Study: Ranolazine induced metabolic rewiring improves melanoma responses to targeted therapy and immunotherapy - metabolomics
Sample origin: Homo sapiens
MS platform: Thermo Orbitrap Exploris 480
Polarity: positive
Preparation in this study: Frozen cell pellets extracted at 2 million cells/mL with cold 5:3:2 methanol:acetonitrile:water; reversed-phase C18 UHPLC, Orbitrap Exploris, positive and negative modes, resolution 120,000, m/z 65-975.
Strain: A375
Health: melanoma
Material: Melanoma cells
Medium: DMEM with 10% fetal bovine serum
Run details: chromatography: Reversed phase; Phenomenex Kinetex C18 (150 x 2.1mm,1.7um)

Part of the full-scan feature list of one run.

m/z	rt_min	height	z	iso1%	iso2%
69.045	2.72	2.3e5	-	-	-
131.082	2.72	1.6e5	-	-	-
86.079	2.72	1.4e5	-	-	-
690.464	2.72	6.4e4	3	93	-
229.141	2.72	5.4e4	-	-	-
482.275	2.72	4.9e4	-	-	-
677.440	2.73	6.1e4	3	63	-
141.102	2.73	5.8e4	-	-	-
126.103	2.73	5.5e5	-	-	-
111.092	2.73	5.2e5	-	-	-
97.076	2.73	5.0e5	-	-	-
70.065	2.73	2.2e5	-	-	-
72.081	2.73	1.3e5	-	-	-
128.118	2.74	8.3e5	-	-	-
99.092	2.74	2.2e5	-	-	-
103.087	2.74	8.6e4	-	-	-
90.009	2.74	1.6e5	-	-	-
661.447	2.74	1.4e5	-	-	-
478.322	2.74	1.3e5	1	45	-
297.240	2.74	6.5e4	-	-	-
675.788	2.74	6.1e4	3	159	-
661.781	2.74	5.7e4	-	-	-
662.765	2.74	5.0e4	3	119	-
771.070	2.74	5.0e4	-	-	-
146.980	2.75	7.3e5	-	-	-
112.018	2.75	4.7e5	-	-	-
247.167	2.75	3.5e5	1	13	-
102.128	2.75	2.1e5	-	-	-
646.437	2.75	1.6e5	3	98	-
90.507	2.75	1.6e5	-	-	-
372.347	2.75	1.2e5	-	-	-
90.977	2.75	1.1e5	-	-	-
88.112	2.75	8.1e4	-	-	-
661.113	2.75	6.8e4	-	-	-
799.544	2.75	4.8e4	-	-	-
758.062	2.75	4.6e4	-	-	-
226.951	2.75	4.5e4	-	-	-
798.601	2.75	4.4e4	-	-	-
112.112	2.75	3.1e5	-	-	-
326.378	2.75	2.5e5	-	-	-
352.321	2.75	1.6e5	1	25	-
374.303	2.75	8.0e4	-	-	-
648.424	2.75	6.3e4	3	74	-
143.959	2.75	5.6e4	-	-	-
112.520	2.75	5.5e4	-	-	-
421.265	2.75	5.3e4	-	-	-
427.246	2.75	5.2e4	-	-	-
398.363	2.75	4.8e4	-	-	-
74.096	2.75	3.7e5	-	-	-
631.762	2.75	1.2e5	3	122	-
614.484	2.75	9.6e4	-	-	-
633.414	2.75	9.1e4	-	-	-
796.077	2.75	7.2e4	-	-	-
245.100	2.75	4.9e4	-	-	-
411.740	2.75	4.7e4	-	-	-
97.076	2.76	6.4e5	-	-	-
617.086	2.76	1.4e5	3	87	-
204.124	2.76	6.7e4	-	-	-
257.267	2.76	5.3e4	-	-	-
633.748	2.76	5.2e4	3	72	-
300.290	2.76	4.5e4	-	-	-
618.738	2.77	7.1e4	3	130	-
327.382	2.77	6.0e4	-	-	-
570.458	2.77	1.4e5	1	42	-
602.411	2.77	1.0e5	3	131	-
604.063	2.77	6.9e4	3	89	-
79.042	2.77	4.4e4	-	-	-
163.098	2.78	5.4e5	-	-	-
161.082	2.78	2.3e5	-	-	-
176.106	2.78	1.6e5	-	-	-
202.109	2.78	1.5e5	-	-	-
189.113	2.78	5.3e4	-	-	-
112.087	2.78	4.4e5	-	-	-
526.432	2.78	3.1e5	1	29	-
125.071	2.78	1.4e5	-	-	-
558.319	2.78	4.7e4	-	-	-
587.736	2.79	1.4e5	3	75	-
488.364	2.79	6.3e4	-	-	-
483.409	2.79	2.2e5	1	20	-
573.060	2.79	9.8e4	3	111	-
772.077	2.79	5.1e4	-	-	-
179.093	2.79	3.6e5	-	-	-
167.129	2.79	2.5e5	-	-	-
169.145	2.79	1.7e5	-	-	-
179.129	2.79	1.2e5	-	-	-
178.109	2.79	7.5e4	-	-	-
195.160	2.79	5.9e4	-	-	-
574.712	2.79	5.7e4	3	77	-
183.160	2.79	5.7e4	-	-	-
178.134	2.79	5.5e4	-	-	-
213.142	2.79	5.2e4	-	-	-
210.171	2.79	5.2e4	-	-	-
164.118	2.79	4.9e4	-	-	-
117.102	2.79	4.5e4	-	-	-
589.722	2.79	4.4e4	-	-	-
122.071	2.80	3.2e5	-	-	-
98.071	2.80	2.7e5	-	-	-
125.090	2.80	2.2e5	-	-	-
149.082	2.80	2.1e5	-	-	-
114.074	2.80	1.7e5	-	-	-
177.113	2.80	1.3e5	-	-	-
96.056	2.80	1.2e5	-	-	-
181.145	2.80	1.1e5	-	-	-
100.039	2.80	1.0e5	-	-	-
154.134	2.80	9.8e4	-	-	-
200.093	2.80	9.7e4	-	-	-
190.109	2.80	8.2e4	-	-	-
174.090	2.80	7.4e4	-	-	-
124.083	2.80	7.4e4	-	-	-
137.082	2.80	6.5e4	-	-	-
71.060	2.80	5.7e4	-	-	-
130.134	2.80	5.1e4	-	-	-
197.103	2.80	5.0e4	-	-	-
139.123	2.80	4.6e4	-	-	-
234.132	2.80	6.4e5	2	27	-
146.980	2.80	6.2e5	-	-	-
443.334	2.80	6.1e5	1	23	-
399.308	2.80	5.6e5	1	25	-
377.326	2.80	2.7e5	1	24	-
850.251	2.80	2.6e5	1	80	58
254.645	2.80	2.2e5	-	-	-
487.361	2.80	2.0e5	-	-	-
188.000	2.80	1.7e5	-	-	-
714.214	2.80	1.3e5	-	-	-
115.123	2.80	7.9e4	-	-	-
235.132	2.80	6.8e4	-	-	-
381.131	2.80	6.7e4	-	-	-
558.385	2.80	6.4e4	3	87	-
213.619	2.80	6.2e4	-	-	-
150.128	2.80	5.8e4	-	-	-
376.319	2.80	4.6e4	-	-	-
482.405	2.81	7.7e5	-	-	-
642.437	2.81	5.2e5	1	36	9
331.284	2.81	4.7e5	1	17	-
647.392	2.81	3.1e5	1	42	-
113.107	2.81	3.0e5	-	-	-
313.274	2.81	2.4e5	1	13	-
96.068	2.81	1.7e5	-	-	-
704.452	2.81	1.1e5	1	59	-
76.039	2.81	9.9e4	-	-	-
326.305	2.81	8.8e4	-	-	-
572.895	2.81	8.3e4	-	-	-
239.237	2.81	7.8e4	-	-	-
142.134	2.81	7.6e4	-	-	-
716.212	2.81	6.9e4	-	-	-
156.150	2.81	6.0e4	-	-	-
222.171	2.81	5.2e4	-	-	-
663.366	2.81	5.1e4	-	-	-
193.145	2.81	4.8e4	-	-	-
441.189	2.81	4.7e4	-	-	-
73.076	2.81	4.6e4	-	-	-
383.204	2.81	4.5e4	-	-	-
110.071	2.81	5.1e5	-	-	-
138.103	2.81	1.7e5	-	-	-
129.066	2.81	1.3e5	-	-	-
68.049	2.81	6.2e4	-	-	-
668.452	2.81	4.8e4	-	-	-
128.118	2.82	9.0e5	1	7	-
126.103	2.82	6.8e5	-	-	-
111.092	2.82	6.0e5	1	5	-
153.113	2.82	4.5e5	-	-	-
70.065	2.82	2.8e5	-	-	-
155.129	2.82	2.4e5	-	-	-
152.118	2.82	1.7e5	-	-	-
125.107	2.82	1.6e5	-	-	-
196.156	2.82	9.5e4	-	-	-
180.124	2.82	7.4e4	-	-	-
420.332	2.82	6.3e4	-	-	-
111.020	2.82	9.3e5	-	-	-
227.408	2.82	1.3e5	-	-	-
356.285	2.82	8.7e4	-	-	-
558.342	2.82	7.0e4	-	-	-
425.287	2.82	4.4e4	-	-	-
90.008	2.83	9.4e4	-	-	-
784.536	2.83	4.5e4	2	95	-
350.327	2.84	8.1e5	1	20	-
355.282	2.84	4.7e5	-	-	-
184.986	2.84	4.5e5	-	-	-
333.300	2.84	1.7e5	-	-	-
715.214	2.84	8.8e4	-	-	-
763.023	2.84	5.6e4	-	-	-
758.062	2.84	4.7e4	-	-	-
278.132	2.84	4.6e4	-	-	-
98.512	2.85	9.5e5	-	-	-
450.379	2.85	5.6e5	1	24	-
536.166	2.85	9.8e4	1	46	-
90.009	2.85	8.7e4	-	-	-
99.014	2.85	4.9e4	-	-	-
771.070	2.85	4.7e4	-	-	-
858.600	2.85	5.3e4	-	-	-
226.217	2.85	4.7e4	-	-	-
554.176	2.86	1.8e5	1	41	-
100.063	2.86	1.2e5	-	-	-
371.101	2.86	5.7e4	-	-	-
87.092	2.86	6.4e5	-	-	-
128.118	2.86	5.9e5	-	-	-
126.103	2.86	4.3e5	-	-	-
111.092	2.86	3.7e5	-	-	-
97.076	2.86	3.3e5	-	-	-
112.087	2.86	3.2e5	-	-	-
